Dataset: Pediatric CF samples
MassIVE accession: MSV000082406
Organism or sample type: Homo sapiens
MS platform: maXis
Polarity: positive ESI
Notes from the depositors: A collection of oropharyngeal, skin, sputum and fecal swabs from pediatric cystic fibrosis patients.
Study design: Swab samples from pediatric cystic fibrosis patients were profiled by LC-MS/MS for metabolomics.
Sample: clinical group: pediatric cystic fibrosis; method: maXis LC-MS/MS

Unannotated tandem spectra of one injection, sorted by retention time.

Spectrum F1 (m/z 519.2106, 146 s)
m/z	Intensität
86.090	6
118.058	15
143.119	6
146.056	16
147.056	8
159.091	12
188.067	100
188.118	7
189.067	10
205.095	6
257.011	8
286.002	7
290.068	10
307.202	7
321.102	6
329.091	6
330.101	7
365.141	7
397.655	6
399.093	7
405.028	6
410.955	7

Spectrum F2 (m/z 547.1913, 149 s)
m/z	Intensität
188.068	6
233.077	14
337.102	100
338.109	26
339.109	3

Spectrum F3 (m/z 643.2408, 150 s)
m/z	Intensität
145.070	4
149.055	40
202.051	5
240.074	4
241.070	4
292.084	4
301.126	5
302.051	5
325.197	4
326.198	5
327.202	4
330.102	5
332.153	8
337.104	4
365.099	4
367.742	5
417.986	3
463.179	7
464.187	7
551.990	4
584.120	3
643.239	100

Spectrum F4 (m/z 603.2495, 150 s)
m/z	Intensität
143.063	8
167.067	10
183.064	8
185.073	8
186.080	8
211.052	9
220.057	15
263.114	12
292.159	8
301.089	9
321.101	11
323.025	8
330.105	8
337.107	8
342.099	7
365.132	100
366.137	11
411.127	11
430.164	9
439.083	8
481.053	10
521.175	8

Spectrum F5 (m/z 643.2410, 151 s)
m/z	Intensität
109.027	4
148.018	3
149.055	48
241.070	4
243.084	3
258.080	3
293.099	3
302.199	4
315.071	3
315.125	7
325.190	4
330.111	6
335.109	4
337.102	9
345.102	3
413.157	4
438.024	3
474.129	5
516.781	3
561.146	5
625.247	3
643.238	100

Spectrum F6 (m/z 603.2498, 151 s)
m/z	Intensität
97.026	18
143.065	12
218.049	7
229.063	7
240.076	12
261.105	29
287.032	7
292.088	10
301.085	11
321.094	14
322.102	9
330.104	11
337.102	14
364.099	8
365.134	100
366.141	9
366.193	8
379.092	9
402.131	14
411.134	13
481.113	8
513.172	10

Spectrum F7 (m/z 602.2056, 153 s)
m/z	Intensität
161.073	11
173.080	9
185.078	16
203.088	21
261.107	16
262.112	11
287.094	13
312.096	15
330.100	11
337.102	11
362.087	9
365.134	100
366.138	32
402.122	9
411.130	10
411.218	9
448.091	8
492.169	9
512.673	8
521.685	15
524.624	9
602.201	54

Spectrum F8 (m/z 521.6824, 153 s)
m/z	Intensität
143.014	14
188.075	14
277.187	14
297.218	16
301.085	74
319.071	16
321.095	50
322.108	16
330.104	75
335.194	14
337.101	72
343.216	14
353.203	18
365.135	100
366.138	39
382.099	27
411.122	16
437.248	25
440.156	33
467.252	22
492.663	14
521.678	80

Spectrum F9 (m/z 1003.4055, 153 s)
m/z	Intensität
97.019	8
113.062	8
127.047	11
143.065	100
144.066	7
155.067	8
163.055	13
185.074	32
203.089	70
203.203	7
204.090	15
221.103	98
244.120	8
279.139	11
325.104	16
365.133	8
383.155	17
441.193	7
570.971	8
673.495	9
724.133	10
808.158	7

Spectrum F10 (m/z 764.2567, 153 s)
m/z	Intensität
143.066	26
163.059	8
185.074	11
203.089	30
221.103	22
379.157	9
383.136	9
411.140	10
487.175	8
524.154	10
558.949	9
565.699	11
575.159	11
585.722	8
598.254	8
619.019	8
621.127	9
643.251	8
657.209	8
674.079	10
685.251	12
764.258	100

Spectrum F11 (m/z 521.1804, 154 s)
m/z	Intensität
143.065	9
203.089	7
240.078	17
249.077	9
292.076	9
301.082	30
302.082	8
312.092	9
321.099	65
323.103	10
330.106	56
337.102	24
350.124	9
365.134	72
366.142	13
411.131	14
431.152	25
437.234	8
440.155	15
467.251	8
491.173	13
521.178	100

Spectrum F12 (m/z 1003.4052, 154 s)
m/z	Intensität
99.038	4
143.066	81
145.043	6
185.079	12
203.088	77
204.090	6
221.098	100
221.151	5
222.098	7
279.138	18
325.112	5
347.135	7
383.156	20
384.171	6
441.191	8
545.203	4
665.180	4
715.738	3
757.164	4
794.695	3
847.280	7
905.260	4

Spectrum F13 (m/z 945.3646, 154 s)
m/z	Intensität
119.067	10
143.066	46
145.044	26
201.244	9
203.088	80
204.094	10
221.098	100
289.085	10
314.095	9
325.113	17
326.122	9
383.149	42
384.152	9
521.679	12
522.193	9
529.617	9
637.716	9
643.245	9
701.200	12
764.246	10
806.277	9
838.221	9

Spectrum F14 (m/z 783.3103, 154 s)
m/z	Intensität
97.026	23
99.048	9
111.040	27
115.033	11
127.035	30
143.068	53
145.046	21
167.064	9
185.078	51
186.084	12
203.089	100
204.086	12
221.100	71
222.096	14
290.070	8
371.131	9
411.136	13
510.035	8
524.660	9
539.655	8
594.707	12
617.187	9

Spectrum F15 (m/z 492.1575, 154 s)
m/z	Intensität
85.024	7
127.060	7
143.066	16
149.055	10
161.028	7
181.080	7
202.038	8
220.058	12
229.055	6
231.069	6
238.072	8
292.081	12
301.084	64
330.109	6
337.101	100
343.150	7
368.742	6
382.112	24
402.121	10
403.127	8
481.108	8
492.161	19

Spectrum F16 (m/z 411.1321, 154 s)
m/z	Intensität
148.043	7
153.029	7
154.056	7
163.067	12
186.976	6
190.046	8
203.086	6
211.049	20
220.058	12
229.064	13
238.069	6
240.069	7
262.083	7
264.085	6
292.077	11
301.084	100
321.099	10
330.106	9
337.076	10
340.076	6
371.091	6
411.132	11

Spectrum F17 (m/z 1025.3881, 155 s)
m/z	Intensität
97.023	5
143.066	22
144.070	5
185.077	16
204.094	8
221.100	18
242.135	5
347.127	9
383.151	9
384.163	4
441.201	5
517.102	5
521.711	6
552.641	5
678.894	5
702.545	5
727.133	5
743.091	6
885.151	4
1022.399	6
1022.888	9
1025.386	100

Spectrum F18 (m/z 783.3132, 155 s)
m/z	Intensität
85.026	13
97.023	11
111.039	18
115.034	8
119.063	9
127.033	10
143.066	40
144.071	8
145.045	5
167.068	6
173.077	13
185.077	34
203.088	100
204.090	5
221.099	44
222.100	10
383.166	6
392.098	6
492.168	6
548.153	5
617.517	7
686.757	5

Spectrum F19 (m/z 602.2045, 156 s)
m/z	Intensität
97.026	9
99.042	10
185.075	12
204.090	11
221.099	9
240.071	10
321.096	17
325.110	10
337.109	9
365.133	98
366.140	20
407.233	8
411.138	18
440.159	13
473.145	10
493.189	9
513.187	8
521.184	32
521.682	18
522.186	13
539.163	13
602.204	100

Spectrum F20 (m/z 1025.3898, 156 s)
m/z	Intensität
143.067	8
145.042	11
203.088	15
221.097	17
222.099	10
279.142	10
325.108	6
326.120	11
383.152	17
521.671	6
550.124	7
605.283	8
631.231	7
638.709	9
649.045	6
758.161	7
768.364	6
844.064	7
891.278	8
907.347	7
1022.870	16
1025.395	100

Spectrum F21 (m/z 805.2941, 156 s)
m/z	Intensität
97.023	7
183.106	7
185.080	4
186.107	6
203.089	11
221.091	10
243.085	5
292.106	4
362.097	5
364.164	5
385.130	6
402.114	7
411.134	14
430.237	5
495.165	6
564.623	6
572.118	5
635.595	7
698.563	5
735.128	6
802.768	5
805.296	100

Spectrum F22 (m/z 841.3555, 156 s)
m/z	Intensität
81.026	8
97.023	19
113.054	25
143.068	58
144.070	24
145.043	14
185.078	53
203.088	100
221.097	26
243.120	8
279.141	18
280.143	12
285.179	9
325.114	12
383.114	9
383.158	15
425.128	8
564.181	11
677.117	8
683.731	8
685.261	8
762.366	8

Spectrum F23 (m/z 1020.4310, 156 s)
m/z	Intensität
85.022	7
97.023	11
127.035	16
143.065	53
144.068	12
189.108	9
203.088	29
204.090	11
221.100	100
222.104	14
279.141	23
325.106	10
383.149	32
441.183	7
521.678	8
545.200	19
603.261	9
614.739	7
736.306	8
751.195	7
756.597	8
780.138	7

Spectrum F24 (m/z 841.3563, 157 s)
m/z	Intensität
97.024	17
113.041	7
113.053	11
143.066	100
144.068	10
145.070	12
155.067	16
185.078	13
203.091	73
221.097	39
247.079	6
279.142	12
325.110	9
350.128	8
423.160	6
440.164	6
443.097	6
492.156	7
567.185	7
683.235	15
683.735	7
736.279	8

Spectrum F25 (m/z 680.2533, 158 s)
m/z	Intensität
143.066	3
145.042	2
337.103	46
338.106	11
365.134	100
366.138	25
367.144	4
521.674	4

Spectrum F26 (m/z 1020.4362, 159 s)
m/z	Intensität
143.067	52
144.071	12
185.077	9
203.089	53
221.100	100
222.106	26
279.146	9
280.151	14
289.093	12
325.108	12
347.134	15
365.146	9
383.153	44
384.155	10
441.194	50
442.197	13
546.216	12
689.637	8
707.248	13
823.350	9
840.612	10
935.769	9

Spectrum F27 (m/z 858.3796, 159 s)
m/z	Intensität
81.030	9
97.024	16
103.039	9
113.055	9
127.036	14
143.068	100
145.046	7
185.079	20
197.079	7
203.088	80
204.087	10
205.089	9
221.098	42
222.096	13
279.139	13
383.151	15
440.143	9
521.176	9
532.154	7
540.617	10
592.175	7
614.230	7

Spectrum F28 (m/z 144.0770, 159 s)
m/z	Intensität
89.034	16
90.037	12
91.050	7
103.051	8
104.043	7
115.050	100
116.060	13
117.053	45
118.057	7
121.023	6
127.045	5
128.043	10
129.053	6
133.028	5
142.064	16
144.075	5

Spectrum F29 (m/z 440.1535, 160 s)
m/z	Intensität
143.065	7
163.075	7
203.089	9
217.036	7
220.055	9
230.111	22
231.064	16
233.073	24
240.073	38
249.082	19
258.088	13
300.096	19
312.095	14
321.098	28
322.101	7
330.106	69
350.120	24
351.128	10
359.129	22
377.087	8
437.228	12
440.155	100

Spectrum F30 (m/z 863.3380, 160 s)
m/z	Intensität
143.065	10
145.054	4
163.054	3
167.067	2
203.086	3
204.085	3
221.098	4
243.081	6
325.104	3
337.102	3
383.158	3
384.157	3
440.153	11
441.182	3
441.662	2
480.144	3
514.265	2
521.703	2
534.214	2
614.245	3
631.241	2
863.339	100

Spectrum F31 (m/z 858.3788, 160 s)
m/z	Intensität
97.023	14
127.032	8
143.065	100
144.069	10
145.045	6
185.077	10
186.084	5
203.089	48
204.090	6
221.098	47
223.086	4
279.138	4
325.107	5
326.114	5
383.150	14
431.671	4
440.140	9
441.192	12
442.193	6
521.680	6
683.730	5
714.309	4

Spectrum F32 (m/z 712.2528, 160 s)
m/z	Intensität
85.024	14
97.024	9
143.066	18
146.049	8
163.055	8
203.086	19
204.094	8
221.101	19
366.131	14
367.135	18
440.145	10
501.823	8
521.178	8
556.169	8
574.219	8
589.683	9
602.189	9
604.707	8
614.050	9
622.229	8
710.305	8
712.251	100

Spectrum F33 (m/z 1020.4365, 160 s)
m/z	Intensität
97.026	8
143.066	49
144.070	16
145.075	9
161.075	8
163.048	8
185.078	18
203.091	39
204.086	8
221.099	100
243.113	12
262.122	9
279.142	42
383.154	42
384.175	8
441.197	17
442.192	16
521.184	14
522.191	9
672.248	9
821.191	8
837.690	9

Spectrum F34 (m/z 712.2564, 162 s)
m/z	Intensität
112.043	8
203.092	10
221.098	20
365.129	16
367.144	11
411.105	8
435.773	7
442.135	8
464.171	8
492.155	9
509.164	9
517.161	10
521.179	20
521.681	16
541.698	8
542.695	7
545.651	8
602.710	13
623.753	8
682.253	10
684.574	8
712.261	100

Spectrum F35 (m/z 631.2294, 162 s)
m/z	Intensität
143.063	8
179.033	7
203.084	13
240.071	13
287.098	7
330.118	7
342.123	7
350.120	8
350.660	7
431.144	11
440.154	8
480.157	8
490.554	8
499.127	7
521.199	12
521.682	7
523.194	11
546.697	7
575.532	9
622.221	8
622.722	7
631.228	100

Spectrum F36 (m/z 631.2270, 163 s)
m/z	Intensität
111.030	7
143.069	20
155.080	8
167.064	8
238.133	9
337.102	12
350.116	15
351.142	10
379.134	9
385.134	8
411.138	10
414.091	8
416.983	9
431.142	8
432.141	7
440.656	14
499.718	8
532.650	7
541.698	7
611.268	7
629.252	7
631.226	100

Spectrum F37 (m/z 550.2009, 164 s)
m/z	Intensität
127.039	2
143.064	2
149.056	2
203.092	5
211.050	2
233.075	12
234.080	3
286.176	2
321.112	3
337.102	100
338.105	30
339.110	5
350.119	3
359.117	2
365.133	5
440.654	2
460.171	5
460.669	3
469.185	4
491.188	2
515.226	2
550.197	16

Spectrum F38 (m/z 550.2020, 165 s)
m/z	Intensität
200.136	3
233.077	9
243.088	3
247.086	2
301.073	4
301.098	2
330.108	5
337.102	100
338.104	38
339.104	5
350.127	5
353.275	2
359.121	3
396.091	2
440.165	3
460.219	3
469.172	9
472.154	3
506.972	2
529.246	2
539.175	4
550.198	28

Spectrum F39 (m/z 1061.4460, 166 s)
m/z	Intensität
117.051	11
143.068	100
145.045	10
155.064	5
185.075	20
203.089	59
221.096	83
222.104	20
279.142	40
280.139	9
299.106	8
383.155	26
441.195	32
559.312	8
631.264	6
709.835	8
738.044	6
779.562	7
823.299	6
830.028	7
903.320	11
984.348	6

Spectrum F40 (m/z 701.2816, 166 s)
m/z	Intensität
121.025	4
143.067	8
161.079	5
163.070	24
185.076	5
203.087	8
217.038	5
312.096	4
314.111	4
333.120	5
359.122	5
366.010	5
389.219	5
409.060	5
440.161	5
452.173	6
488.183	5
501.830	5
562.196	5
572.678	5
602.205	8
701.281	100

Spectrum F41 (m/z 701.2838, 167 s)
m/z	Intensität
85.024	3
136.072	3
142.050	3
163.072	12
181.083	3
222.084	4
282.099	3
349.058	3
357.195	3
359.127	5
383.129	3
407.064	4
453.186	3
459.185	3
481.189	3
501.169	3
521.174	3
527.174	3
598.097	3
599.128	3
602.701	3
701.285	100

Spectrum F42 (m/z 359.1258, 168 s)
m/z	Intensität
105.029	64
106.035	5
148.048	4
163.072	100
164.076	8
172.034	3
180.054	3
183.065	3
189.037	5
199.094	5
218.041	4
227.171	3
229.051	4
231.049	4
240.074	4
243.024	4
245.025	3
259.001	3
269.095	6
278.105	5
337.099	4
359.128	12

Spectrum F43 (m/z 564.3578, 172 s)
m/z	Intensität
127.032	6
151.030	6
189.038	7
200.072	6
203.087	7
215.033	7
221.025	7
232.084	7
249.108	13
251.123	100
267.057	9
301.107	8
337.099	36
338.107	7
349.094	7
362.682	7
365.128	21
366.137	8
389.083	8
391.072	6
404.037	8
469.669	7

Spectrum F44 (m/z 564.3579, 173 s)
m/z	Intensität
120.077	7
134.085	8
162.085	9
209.069	9
241.080	10
249.104	14
251.123	100
252.128	16
255.079	8
261.103	15
284.060	8
324.063	8
332.100	8
337.105	16
338.092	8
338.118	13
354.097	9
365.135	43
367.165	10
368.104	8
401.212	8
519.240	7

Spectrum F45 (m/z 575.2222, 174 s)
m/z	Intensität
109.023	5
143.116	3
173.128	3
201.117	3
204.088	4
213.094	3
215.141	4
233.076	8
261.107	40
262.112	6
263.044	3
270.111	4
275.058	5
299.106	4
334.667	4
337.102	69
338.106	19
362.127	4
365.135	100
365.815	4
366.135	11
413.134	4

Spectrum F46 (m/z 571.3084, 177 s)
m/z	Intensität
149.057	11
181.045	7
185.074	6
194.117	9
196.129	19
197.126	11
210.112	5
213.086	11
215.137	45
229.165	6
230.110	100
243.131	29
245.187	10
261.104	11
274.083	6
279.114	6
323.196	21
324.199	11
337.101	26
365.132	18
451.241	5
569.310	92

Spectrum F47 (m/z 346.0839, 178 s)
m/z	Intensität
95.011	20
105.028	17
106.036	11
110.031	21
111.040	11
122.056	11
125.055	26
135.053	90
137.077	10
139.022	8
150.050	26
153.052	87
154.057	65
155.030	10
155.063	15
185.078	100
186.077	11
198.017	38
212.035	91
271.093	18
312.094	12
313.097	17

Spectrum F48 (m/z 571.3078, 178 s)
m/z	Intensität
91.025	5
116.068	9
149.060	13
187.106	5
197.124	7
209.047	7
211.175	6
213.081	9
214.091	8
215.141	23
230.111	66
231.125	6
243.051	5
243.133	15
261.108	14
279.064	5
323.198	18
329.194	6
337.100	41
365.132	39
569.317	100
571.310	6

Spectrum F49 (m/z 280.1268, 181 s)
m/z	Intensität
94.062	15
110.057	7
119.057	63
120.059	11
121.071	7
122.054	7
125.056	10
127.035	7
134.057	21
136.071	9
138.050	11
147.051	29
148.032	5
148.059	17
149.067	100
150.050	14
150.072	7
152.066	9
154.084	13
165.063	59
166.067	10
236.135	8

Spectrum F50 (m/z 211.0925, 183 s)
m/z	Intensität
78.048	9
95.044	6
98.093	8
105.029	100
105.053	7
119.032	10
132.039	6
136.047	5
150.058	11
172.984	6
180.072	11
181.074	5
186.999	5
208.956	5

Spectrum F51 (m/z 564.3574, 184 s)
m/z	Intensität
133.083	8
149.058	2
177.106	3
251.090	3
251.123	100
252.125	14
337.101	11
365.146	3
547.327	4

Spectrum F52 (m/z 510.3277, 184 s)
m/z	Intensität
116.067	17
131.048	10
149.060	9
171.146	46
189.003	8
197.126	11
199.142	32
213.121	100
214.121	23
223.062	7
227.173	7
233.074	8
251.122	36
277.028	8
281.134	10
282.136	8
284.132	7
307.365	7
337.100	11
372.223	10
382.064	7
392.207	7

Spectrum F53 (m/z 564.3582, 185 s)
m/z	Intensität
89.056	7
106.061	3
110.061	3
133.083	9
145.083	3
175.092	3
177.107	4
192.043	3
235.024	3
239.079	3
249.107	4
251.123	100
252.123	7
263.052	3
325.202	3
337.104	17
338.108	8
365.135	4
398.167	3
422.221	3
460.150	3
547.333	6

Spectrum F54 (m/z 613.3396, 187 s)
m/z	Intensität
127.030	3
209.077	3
209.106	3
213.039	2
237.104	2
269.953	2
273.000	2
274.083	3
284.159	2
291.089	3
308.207	4
337.098	7
353.198	2
354.374	3
367.140	2
369.181	3
381.074	2
418.079	3
430.035	2
598.206	2
610.320	5
613.340	100

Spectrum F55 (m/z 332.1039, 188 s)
m/z	Intensität
105.029	72
106.035	8
107.057	3
121.086	4
123.067	4
135.051	10
136.071	4
138.086	6
147.042	3
149.056	100
150.060	9
151.064	2
152.067	12
166.025	4
166.080	3
167.092	2
182.025	2
198.053	37
199.058	5
215.019	3
284.103	5
299.125	3

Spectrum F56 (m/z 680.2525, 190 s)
m/z	Intensität
337.102	44
338.105	11
339.111	3
365.133	100
366.138	18

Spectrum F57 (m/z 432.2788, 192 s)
m/z	Intensität
86.092	11
89.054	100
110.057	10
120.078	18
133.082	98
141.014	9
145.022	9
159.089	16
177.107	21
184.037	9
191.066	10
196.046	10
198.057	9
213.040	11
221.146	9
228.112	9
249.105	10
255.084	14
263.089	9
279.067	10
305.154	9
306.206	10

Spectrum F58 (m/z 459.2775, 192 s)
m/z	Intensität
116.066	24
121.082	12
122.065	9
149.055	10
163.072	9
164.076	11
171.070	9
176.946	11
189.087	11
215.137	100
216.138	15
226.055	9
233.144	9
243.128	14
244.077	10
247.094	28
255.087	10
261.037	10
296.146	10
324.133	10
339.199	10
346.155	9

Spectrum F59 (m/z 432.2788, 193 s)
m/z	Intensität
87.039	9
89.054	100
105.031	3
107.068	3
121.062	3
124.072	3
130.045	3
133.082	96
165.136	4
173.080	3
177.105	14
181.084	4
189.084	3
221.130	7
229.119	4
231.137	3
242.069	3
245.061	3
267.041	3
303.043	3
333.167	3
415.250	4

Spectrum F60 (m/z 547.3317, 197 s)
m/z	Intensität
116.065	3
134.088	2
137.058	4
143.115	4
151.980	2
189.053	5
233.075	17
233.129	3
235.094	3
267.158	3
283.084	2
289.055	2
303.114	2
337.102	100
338.105	17
339.108	4
365.146	2
371.075	2
387.142	3
388.150	3
399.033	2
481.262	4

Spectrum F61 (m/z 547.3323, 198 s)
m/z	Intensität
89.056	2
133.082	5
139.015	2
233.077	13
233.124	4
249.104	2
250.105	2
262.122	2
270.056	3
293.162	2
337.103	100
337.185	3
338.104	16
339.106	4
347.097	2
362.111	3
365.132	5
399.108	3
449.159	2
463.738	2
481.263	13
482.270	3

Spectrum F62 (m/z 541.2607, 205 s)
m/z	Intensität
123.040	5
181.048	17
183.108	4
197.108	4
217.018	4
237.059	5
273.085	6
283.143	4
307.082	5
313.100	5
329.083	5
337.098	11
339.100	4
346.124	6
363.117	12
364.105	6
397.083	4
461.296	4
480.191	4
539.186	4
539.265	16
541.264	100

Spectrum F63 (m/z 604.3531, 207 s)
m/z	Intensität
89.053	25
99.039	12
133.082	100
163.071	14
177.049	14
177.110	39
178.122	14
217.101	13
221.137	30
249.110	12
250.112	14
261.110	17
265.141	12
291.119	19
309.122	13
337.103	15
363.112	18
365.133	79
366.139	24
371.227	12
587.319	21
591.360	14
